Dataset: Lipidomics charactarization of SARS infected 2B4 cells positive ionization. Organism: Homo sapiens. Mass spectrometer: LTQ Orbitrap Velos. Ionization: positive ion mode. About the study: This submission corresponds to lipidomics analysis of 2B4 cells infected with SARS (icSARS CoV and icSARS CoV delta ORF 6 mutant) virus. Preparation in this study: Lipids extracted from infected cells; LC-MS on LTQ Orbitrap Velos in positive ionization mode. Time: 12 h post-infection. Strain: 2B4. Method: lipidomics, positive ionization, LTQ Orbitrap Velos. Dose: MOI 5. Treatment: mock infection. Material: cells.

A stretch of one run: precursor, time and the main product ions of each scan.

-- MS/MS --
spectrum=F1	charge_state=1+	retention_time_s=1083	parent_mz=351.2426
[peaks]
pico 295.145 intens. 100
pico 333.233 intens. 66
pico 315.232 intens. 62
pico 281.122 intens. 18
pico 334.248 intens. 10
pico 323.279 intens. 7
pico 309.198 intens. 6
pico 305.238 intens. 5
pico 239.104 intens. 4
pico 277.156 intens. 3

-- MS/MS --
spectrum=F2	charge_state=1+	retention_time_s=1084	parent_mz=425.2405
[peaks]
pico 351.161 intens. 100
pico 407.253 intens. 22
pico 389.247 intens. 15
pico 369.169 intens. 12
pico 379.158 intens. 10
pico 408.282 intens. 9
pico 355.129 intens. 5
pico 322.285 intens. 3
pico 383.253 intens. 3
pico 365.204 intens. 3

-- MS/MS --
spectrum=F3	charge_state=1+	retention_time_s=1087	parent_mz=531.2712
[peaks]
pico 390.287 intens. 100
pico 389.300 intens. 90
pico 513.352 intens. 81
pico 387.195 intens. 50
pico 411.169 intens. 49
pico 235.110 intens. 35
pico 307.072 intens. 34
pico 514.349 intens. 29
pico 397.187 intens. 26
pico 119.045 intens. 18

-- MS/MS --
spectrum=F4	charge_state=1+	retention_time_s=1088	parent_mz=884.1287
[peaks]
pico 510.072 intens. 100
pico 339.960 intens. 13
pico 867.027 intens. 10
pico 528.057 intens. 8
pico 482.073 intens. 2

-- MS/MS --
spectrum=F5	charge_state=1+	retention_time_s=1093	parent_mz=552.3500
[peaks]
pico 509.251 intens. 100
pico 184.001 intens. 57
pico 184.987 intens. 22
pico 185.988 intens. 15
pico 534.279 intens. 9
pico 411.260 intens. 8
pico 163.949 intens. 5
pico 429.250 intens. 5
pico 535.255 intens. 2
pico 491.169 intens. 2

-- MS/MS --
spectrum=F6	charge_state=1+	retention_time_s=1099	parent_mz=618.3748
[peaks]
pico 601.386 intens. 100
pico 531.170 intens. 42
pico 600.302 intens. 31
pico 573.406 intens. 10
pico 335.240 intens. 8
pico 583.336 intens. 8
pico 433.186 intens. 7
pico 582.396 intens. 6
pico 588.392 intens. 6
pico 289.077 intens. 6

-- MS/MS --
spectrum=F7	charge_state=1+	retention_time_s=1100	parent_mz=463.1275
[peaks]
pico 389.167 intens. 100
pico 445.303 intens. 37
pico 407.195 intens. 29
pico 417.302 intens. 17
pico 435.340 intens. 16
pico 427.247 intens. 16
pico 431.258 intens. 14
pico 196.990 intens. 11
pico 425.210 intens. 11
pico 446.285 intens. 8

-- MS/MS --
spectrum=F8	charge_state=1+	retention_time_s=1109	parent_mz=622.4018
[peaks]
pico 184.038 intens. 100
pico 465.165 intens. 47
pico 605.365 intens. 23
pico 283.049 intens. 14
pico 305.213 intens. 12
pico 150.934 intens. 9
pico 604.418 intens. 6
pico 349.216 intens. 6
pico 165.044 intens. 5
pico 209.048 intens. 5

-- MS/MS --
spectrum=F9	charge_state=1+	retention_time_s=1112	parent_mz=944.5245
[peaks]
pico 549.264 intens. 100
pico 833.502 intens. 96
pico 703.478 intens. 60
pico 927.545 intens. 52
pico 926.530 intens. 46
pico 944.514 intens. 28
pico 909.560 intens. 27
pico 900.736 intens. 18
pico 885.533 intens. 17
pico 419.322 intens. 16

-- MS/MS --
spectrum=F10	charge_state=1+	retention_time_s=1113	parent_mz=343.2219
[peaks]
pico 325.181 intens. 100
pico 315.173 intens. 85
pico 287.141 intens. 48
pico 307.245 intens. 22
pico 327.061 intens. 12
pico 326.284 intens. 10
pico 233.185 intens. 10
pico 316.277 intens. 9
pico 269.204 intens. 8
pico 297.218 intens. 7

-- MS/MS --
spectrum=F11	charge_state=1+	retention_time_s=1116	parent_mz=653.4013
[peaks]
pico 597.319 intens. 100
pico 635.406 intens. 87
pico 653.404 intens. 60
pico 636.372 intens. 55
pico 391.124 intens. 54
pico 335.115 intens. 34
pico 259.087 intens. 28
pico 184.010 intens. 18
pico 233.159 intens. 17
pico 493.305 intens. 17

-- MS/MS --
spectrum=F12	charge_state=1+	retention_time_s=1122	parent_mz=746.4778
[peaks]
pico 617.299 intens. 100
pico 711.453 intens. 64
pico 655.397 intens. 63
pico 599.317 intens. 51
pico 673.335 intens. 42
pico 729.387 intens. 16
pico 728.266 intens. 6
pico 561.250 intens. 6
pico 617.973 intens. 4
pico 543.264 intens. 3

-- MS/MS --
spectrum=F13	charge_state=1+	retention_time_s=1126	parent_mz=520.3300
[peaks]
pico 377.110 intens. 100
pico 503.287 intens. 34
pico 195.027 intens. 10
pico 150.965 intens. 8
pico 291.193 intens. 8
pico 283.029 intens. 6
pico 165.031 intens. 6
pico 209.045 intens. 5
pico 335.232 intens. 4
pico 502.358 intens. 4

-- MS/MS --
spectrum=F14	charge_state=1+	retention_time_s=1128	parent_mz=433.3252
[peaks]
pico 333.213 intens. 100
pico 363.222 intens. 70
pico 415.295 intens. 25
pico 403.261 intens. 15
pico 345.204 intens. 8
pico 377.153 intens. 3
pico 401.248 intens. 3
pico 416.205 intens. 3
pico 397.243 intens. 2
pico 320.910 intens. 1

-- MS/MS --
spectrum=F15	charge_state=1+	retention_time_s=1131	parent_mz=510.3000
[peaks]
pico 369.273 intens. 100
pico 492.342 intens. 47
pico 368.266 intens. 28
pico 367.275 intens. 24
pico 184.014 intens. 23
pico 247.041 intens. 14
pico 493.305 intens. 9
pico 453.259 intens. 4
pico 454.229 intens. 3
pico 341.053 intens. 3

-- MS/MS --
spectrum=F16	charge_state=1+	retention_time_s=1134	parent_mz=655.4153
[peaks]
pico 637.427 intens. 100
pico 599.345 intens. 32
pico 259.130 intens. 16
pico 638.117 intens. 15
pico 581.361 intens. 12
pico 298.275 intens. 8
pico 184.011 intens. 4
pico 600.369 intens. 3
pico 519.313 intens. 2
pico 324.325 intens. 2

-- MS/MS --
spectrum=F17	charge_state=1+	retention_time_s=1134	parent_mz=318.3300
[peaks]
pico 318.326 intens. 100
pico 106.086 intens. 14
pico 107.089 intens. 4
pico 213.877 intens. 1
pico 166.214 intens. 1
pico 255.312 intens. 1

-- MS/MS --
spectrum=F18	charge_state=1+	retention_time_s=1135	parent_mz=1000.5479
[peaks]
pico 549.304 intens. 100
pico 759.374 intens. 57
pico 741.354 intens. 55
pico 833.440 intens. 45
pico 965.428 intens. 31
pico 793.419 intens. 15
pico 475.218 intens. 13
pico 569.282 intens. 11
pico 457.242 intens. 7
pico 265.177 intens. 5

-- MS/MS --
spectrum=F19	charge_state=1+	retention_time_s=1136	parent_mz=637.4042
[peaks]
pico 259.168 intens. 100
pico 637.408 intens. 87
pico 219.173 intens. 15
pico 260.172 intens. 8
pico 581.345 intens. 4
pico 203.106 intens. 4
pico 184.073 intens. 3
pico 419.241 intens. 1

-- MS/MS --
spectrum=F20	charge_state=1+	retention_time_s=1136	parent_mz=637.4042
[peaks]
pico 259.127 intens. 100
pico 637.411 intens. 48
pico 581.344 intens. 17
pico 203.073 intens. 10
pico 188.034 intens. 3
pico 260.123 intens. 2
pico 379.216 intens. 2
pico 184.020 intens. 2
pico 219.122 intens. 1
pico 619.436 intens. 1

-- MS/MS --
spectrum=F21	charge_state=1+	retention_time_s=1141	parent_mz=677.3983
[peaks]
pico 677.397 intens. 100
pico 660.415 intens. 20
pico 617.405 intens. 15
pico 659.332 intens. 2
pico 183.990 intens. 2
pico 377.194 intens. 1
pico 647.504 intens. 1
pico 399.159 intens. 1
pico 604.380 intens. 1

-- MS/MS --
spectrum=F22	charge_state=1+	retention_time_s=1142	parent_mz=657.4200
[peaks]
pico 639.319 intens. 100
pico 640.189 intens. 43
pico 601.369 intens. 17
pico 627.539 intens. 12
pico 599.385 intens. 9
pico 597.542 intens. 7
pico 611.412 intens. 7
pico 299.293 intens. 7
pico 540.478 intens. 6
pico 622.390 intens. 6

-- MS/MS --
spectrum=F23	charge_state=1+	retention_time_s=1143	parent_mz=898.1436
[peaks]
pico 524.089 intens. 100
pico 881.056 intens. 12
pico 339.968 intens. 11
pico 542.085 intens. 9
pico 496.107 intens. 2
pico 837.648 intens. 2

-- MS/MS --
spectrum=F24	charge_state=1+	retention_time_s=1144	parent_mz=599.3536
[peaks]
pico 581.298 intens. 100
pico 582.251 intens. 88
pico 259.098 intens. 28
pico 543.367 intens. 27
pico 313.289 intens. 15
pico 563.411 intens. 11
pico 590.440 intens. 9
pico 339.231 intens. 8
pico 377.238 intens. 7
pico 525.314 intens. 6

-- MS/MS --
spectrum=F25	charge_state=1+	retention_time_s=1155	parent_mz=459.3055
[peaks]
pico 383.241 intens. 100
pico 442.287 intens. 88
pico 396.230 intens. 72
pico 403.180 intens. 56
pico 325.148 intens. 33
pico 366.236 intens. 31
pico 311.143 intens. 31
pico 290.150 intens. 27
pico 339.169 intens. 23
pico 441.296 intens. 19

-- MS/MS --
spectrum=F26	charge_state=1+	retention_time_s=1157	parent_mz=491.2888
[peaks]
pico 435.167 intens. 100
pico 473.204 intens. 71
pico 221.065 intens. 39
pico 239.072 intens. 27
pico 417.171 intens. 26
pico 455.229 intens. 18
pico 193.074 intens. 17
pico 447.242 intens. 15
pico 183.007 intens. 11
pico 399.156 intens. 4

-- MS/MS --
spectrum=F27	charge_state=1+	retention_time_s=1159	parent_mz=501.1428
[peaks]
pico 431.333 intens. 100
pico 484.273 intens. 38
pico 483.368 intens. 17
pico 349.246 intens. 12
pico 304.235 intens. 11
pico 445.218 intens. 8
pico 427.283 intens. 5
pico 465.265 intens. 5
pico 455.273 intens. 5
pico 482.329 intens. 4

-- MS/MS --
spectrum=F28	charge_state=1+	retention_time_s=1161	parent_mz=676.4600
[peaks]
pico 603.363 intens. 100
pico 659.445 intens. 78
pico 547.301 intens. 53
pico 546.298 intens. 47
pico 602.439 intens. 42
pico 641.428 intens. 26
pico 658.783 intens. 25
pico 184.008 intens. 22
pico 585.347 intens. 11
pico 564.255 intens. 10

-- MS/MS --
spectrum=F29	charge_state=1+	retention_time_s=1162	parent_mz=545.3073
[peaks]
pico 528.346 intens. 100
pico 527.326 intens. 81
pico 489.204 intens. 30
pico 485.315 intens. 14
pico 517.289 intens. 10
pico 471.255 intens. 8
pico 235.047 intens. 6
pico 253.046 intens. 6
pico 309.114 intens. 5
pico 291.074 intens. 5

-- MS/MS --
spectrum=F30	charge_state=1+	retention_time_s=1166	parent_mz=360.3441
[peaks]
pico 360.339 intens. 100
pico 298.285 intens. 28
pico 304.249 intens. 12
pico 342.306 intens. 6
pico 122.043 intens. 1
pico 343.264 intens. 1
pico 312.358 intens. 1

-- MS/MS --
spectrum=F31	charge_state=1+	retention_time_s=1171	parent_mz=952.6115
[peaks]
pico 935.621 intens. 100
pico 867.555 intens. 64
pico 934.486 intens. 61
pico 896.709 intens. 54
pico 917.472 intens. 54
pico 909.361 intens. 25
pico 892.654 intens. 24
pico 728.545 intens. 13
pico 908.494 intens. 11
pico 265.306 intens. 11

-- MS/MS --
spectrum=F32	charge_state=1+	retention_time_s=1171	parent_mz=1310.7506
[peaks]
pico 1310.755 intens. 100
pico 1265.472 intens. 11
pico 906.343 intens. 7
pico 1280.412 intens. 6
pico 1116.584 intens. 5
pico 814.598 intens. 5
pico 647.423 intens. 5
pico 804.093 intens. 5
pico 750.298 intens. 5
pico 801.356 intens. 4

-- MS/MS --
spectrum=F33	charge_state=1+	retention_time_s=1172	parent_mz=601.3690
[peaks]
pico 571.296 intens. 100
pico 583.342 intens. 49
pico 584.368 intens. 38
pico 529.344 intens. 27
pico 545.329 intens. 24
pico 565.370 intens. 17
pico 593.036 intens. 14
pico 351.221 intens. 13
pico 381.144 intens. 9
pico 527.383 intens. 8

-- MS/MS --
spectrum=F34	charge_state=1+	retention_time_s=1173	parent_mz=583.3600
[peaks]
pico 527.239 intens. 100
pico 526.264 intens. 13
pico 219.129 intens. 11
pico 527.977 intens. 4
pico 471.206 intens. 3
pico 365.174 intens. 3

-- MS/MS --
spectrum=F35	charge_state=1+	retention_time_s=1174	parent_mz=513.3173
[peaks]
pico 209.050 intens. 100
pico 495.350 intens. 73
pico 341.134 intens. 50
pico 265.131 intens. 41
pico 494.365 intens. 39
pico 496.327 intens. 34
pico 457.215 intens. 31
pico 469.353 intens. 29
pico 191.056 intens. 26
pico 415.250 intens. 21

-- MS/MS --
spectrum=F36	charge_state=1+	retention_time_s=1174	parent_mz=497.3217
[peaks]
pico 441.219 intens. 100
pico 479.325 intens. 44
pico 411.247 intens. 12
pico 385.144 intens. 9
pico 480.320 intens. 8
pico 451.260 intens. 7
pico 184.036 intens. 7
pico 478.398 intens. 6
pico 395.241 intens. 5
pico 461.191 intens. 5

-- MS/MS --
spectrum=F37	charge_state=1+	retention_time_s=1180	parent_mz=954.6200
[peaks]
pico 936.645 intens. 100
pico 937.466 intens. 43
pico 910.615 intens. 33
pico 918.554 intens. 33
pico 919.709 intens. 29
pico 925.888 intens. 28
pico 945.090 intens. 23
pico 869.547 intens. 21
pico 898.459 intens. 20
pico 895.407 intens. 16

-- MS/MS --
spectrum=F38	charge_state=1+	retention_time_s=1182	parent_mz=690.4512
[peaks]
pico 617.284 intens. 100
pico 561.263 intens. 92
pico 599.366 intens. 21
pico 673.436 intens. 20
pico 681.636 intens. 15
pico 672.487 intens. 11
pico 543.425 intens. 8
pico 655.507 intens. 8
pico 505.266 intens. 7
pico 617.972 intens. 4

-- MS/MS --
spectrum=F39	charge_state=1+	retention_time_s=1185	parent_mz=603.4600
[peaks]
pico 133.085 intens. 100
pico 291.230 intens. 49
pico 292.233 intens. 49
pico 165.090 intens. 36
pico 177.111 intens. 25
pico 247.204 intens. 24
pico 134.089 intens. 21
pico 121.064 intens. 21
pico 248.207 intens. 19
pico 209.116 intens. 18

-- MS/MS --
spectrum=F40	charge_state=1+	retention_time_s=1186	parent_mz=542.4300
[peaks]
pico 542.429 intens. 100
pico 359.224 intens. 40
pico 195.137 intens. 34
pico 196.140 intens. 26
pico 360.226 intens. 24
pico 358.220 intens. 18
pico 282.177 intens. 15
pico 104.070 intens. 10
pico 281.173 intens. 9
pico 283.179 intens. 6

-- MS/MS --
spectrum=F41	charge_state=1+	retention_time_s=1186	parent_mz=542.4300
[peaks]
pico 359.192 intens. 100
pico 358.190 intens. 59
pico 282.123 intens. 35
pico 360.190 intens. 35
pico 281.124 intens. 32
pico 195.071 intens. 18
pico 196.078 intens. 13
pico 283.120 intens. 10
pico 523.433 intens. 5
pico 524.375 intens. 4

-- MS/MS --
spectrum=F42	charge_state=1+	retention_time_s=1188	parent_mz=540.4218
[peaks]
pico 358.205 intens. 100
pico 540.424 intens. 40
pico 281.144 intens. 37
pico 195.083 intens. 17
pico 523.431 intens. 4
pico 522.395 intens. 3
pico 340.178 intens. 3
pico 310.172 intens. 3
pico 359.243 intens. 3
pico 149.034 intens. 1

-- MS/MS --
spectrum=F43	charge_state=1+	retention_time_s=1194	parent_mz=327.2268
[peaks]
pico 309.199 intens. 100
pico 271.131 intens. 67
pico 250.993 intens. 25
pico 281.149 intens. 21
pico 285.244 intens. 20
pico 299.206 intens. 18
pico 284.236 intens. 13
pico 291.210 intens. 11
pico 211.175 intens. 10
pico 135.073 intens. 10

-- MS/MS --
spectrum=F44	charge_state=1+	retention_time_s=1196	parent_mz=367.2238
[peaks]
pico 311.158 intens. 100
pico 255.081 intens. 18
pico 339.216 intens. 16
pico 349.241 intens. 11
pico 325.179 intens. 4
pico 297.142 intens. 3
pico 283.144 intens. 2
pico 312.168 intens. 2
pico 269.124 intens. 1
pico 213.056 intens. 1

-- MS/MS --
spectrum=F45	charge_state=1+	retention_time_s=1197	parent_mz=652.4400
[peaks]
pico 184.023 intens. 100
pico 185.008 intens. 29
pico 186.022 intens. 12
pico 635.339 intens. 10
pico 634.338 intens. 5
pico 597.304 intens. 5
pico 652.433 intens. 5
pico 509.278 intens. 2
pico 467.465 intens. 2
pico 259.204 intens. 2

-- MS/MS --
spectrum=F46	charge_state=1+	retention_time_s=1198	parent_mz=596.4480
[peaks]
pico 337.168 intens. 100
pico 414.216 intens. 38
pico 281.101 intens. 22
pico 338.138 intens. 9
pico 578.310 intens. 9
pico 237.032 intens. 7
pico 527.133 intens. 7
pico 579.315 intens. 7
pico 293.188 intens. 4
pico 566.412 intens. 4

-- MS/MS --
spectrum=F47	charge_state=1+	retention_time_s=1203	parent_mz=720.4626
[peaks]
pico 655.340 intens. 100
pico 637.417 intens. 77
pico 684.432 intens. 58
pico 702.396 intens. 43
pico 703.418 intens. 39
pico 184.073 intens. 36
pico 685.577 intens. 17
pico 543.203 intens. 15
pico 599.444 intens. 13
pico 647.314 intens. 12

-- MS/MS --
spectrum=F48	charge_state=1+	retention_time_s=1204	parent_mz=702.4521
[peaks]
pico 573.247 intens. 100
pico 517.160 intens. 62
pico 555.291 intens. 39
pico 461.151 intens. 14
pico 499.195 intens. 11
pico 685.429 intens. 7
pico 611.466 intens. 5
pico 629.228 intens. 4
pico 184.007 intens. 3
pico 684.403 intens. 3

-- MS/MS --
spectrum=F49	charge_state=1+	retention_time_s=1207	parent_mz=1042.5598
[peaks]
pico 777.381 intens. 100
pico 493.236 intens. 51
pico 857.554 intens. 27
pico 289.100 intens. 16
pico 573.308 intens. 15
pico 1025.554 intens. 8
pico 927.512 intens. 7
pico 737.378 intens. 4
pico 909.527 intens. 3
pico 1024.696 intens. 3

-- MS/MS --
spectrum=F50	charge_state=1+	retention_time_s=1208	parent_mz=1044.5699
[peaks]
pico 779.415 intens. 100
pico 778.412 intens. 60
pico 494.346 intens. 38
pico 493.242 intens. 30
pico 859.555 intens. 29
pico 1027.536 intens. 18
pico 1026.502 intens. 16
pico 495.307 intens. 14
pico 777.492 intens. 13
pico 858.535 intens. 12

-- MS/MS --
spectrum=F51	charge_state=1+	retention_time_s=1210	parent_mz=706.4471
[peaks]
pico 577.220 intens. 100
pico 688.459 intens. 57
pico 689.457 intens. 43
pico 183.988 intens. 38
pico 633.439 intens. 24
pico 615.345 intens. 21
pico 521.302 intens. 16
pico 671.541 intens. 14
pico 559.374 intens. 13
pico 660.420 intens. 10

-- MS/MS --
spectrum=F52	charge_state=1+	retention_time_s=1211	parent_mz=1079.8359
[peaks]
pico 540.414 intens. 100
pico 1062.738 intens. 50
pico 1061.579 intens. 22
pico 1025.085 intens. 11
pico 1053.495 intens. 8
pico 894.324 intens. 8
pico 1023.617 intens. 8
pico 289.223 intens. 7
pico 1019.589 intens. 7
pico 970.613 intens. 7

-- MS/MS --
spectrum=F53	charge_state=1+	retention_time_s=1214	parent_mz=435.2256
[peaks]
pico 379.123 intens. 100
pico 361.107 intens. 24
pico 323.071 intens. 17
pico 417.206 intens. 13
pico 305.048 intens. 5
pico 399.182 intens. 2
pico 193.084 intens. 2
pico 389.204 intens. 1
pico 343.099 intens. 1

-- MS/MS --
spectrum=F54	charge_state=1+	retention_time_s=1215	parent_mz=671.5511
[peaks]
pico 540.452 intens. 100
pico 654.340 intens. 49
pico 613.387 intens. 47
pico 653.386 intens. 36
pico 615.367 intens. 36
pico 641.429 intens. 15
pico 635.417 intens. 13
pico 395.345 intens. 10
pico 611.411 intens. 9
pico 379.227 intens. 8

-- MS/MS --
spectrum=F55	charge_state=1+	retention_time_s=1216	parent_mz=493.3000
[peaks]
pico 437.214 intens. 100
pico 436.221 intens. 31
pico 324.173 intens. 6
pico 381.139 intens. 5
pico 184.015 intens. 5
pico 476.290 intens. 4
pico 419.208 intens. 4
pico 325.144 intens. 4
pico 380.141 intens. 4
pico 475.275 intens. 3

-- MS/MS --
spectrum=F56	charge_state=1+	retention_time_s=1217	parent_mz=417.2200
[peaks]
pico 361.140 intens. 100
pico 389.207 intens. 68
pico 399.245 intens. 47
pico 129.022 intens. 26
pico 315.186 intens. 23
pico 119.028 intens. 14
pico 347.158 intens. 12
pico 329.139 intens. 10
pico 157.058 intens. 10
pico 297.152 intens. 10

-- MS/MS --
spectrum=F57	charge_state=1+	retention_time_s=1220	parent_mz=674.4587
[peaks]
pico 601.330 intens. 100
pico 657.360 intens. 86
pico 184.014 intens. 73
pico 545.302 intens. 65
pico 656.245 intens. 44
pico 639.449 intens. 29
pico 583.349 intens. 13
pico 615.445 intens. 13
pico 489.321 intens. 8
pico 600.238 intens. 7

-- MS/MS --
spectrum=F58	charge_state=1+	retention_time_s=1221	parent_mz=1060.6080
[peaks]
pico 819.407 intens. 100
pico 833.415 intens. 98
pico 549.267 intens. 30
pico 1043.596 intens. 27
pico 535.283 intens. 21
pico 1042.668 intens. 12
pico 265.060 intens. 12
pico 251.128 intens. 6
pico 777.316 intens. 5
pico 834.150 intens. 4

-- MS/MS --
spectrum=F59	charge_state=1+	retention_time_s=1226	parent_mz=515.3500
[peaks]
pico 442.249 intens. 100
pico 441.252 intens. 25
pico 498.292 intens. 12
pico 497.401 intens. 6
pico 386.169 intens. 4
pico 459.243 intens. 3
pico 444.338 intens. 3
pico 385.179 intens. 2
pico 445.262 intens. 1
pico 315.122 intens. 1

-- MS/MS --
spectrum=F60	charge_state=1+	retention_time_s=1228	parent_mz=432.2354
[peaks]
pico 415.210 intens. 100
pico 376.203 intens. 90
pico 414.275 intens. 54
pico 375.159 intens. 47
pico 289.092 intens. 45
pico 361.191 intens. 38
pico 279.098 intens. 27
pico 320.886 intens. 23
pico 403.280 intens. 21
pico 270.210 intens. 20
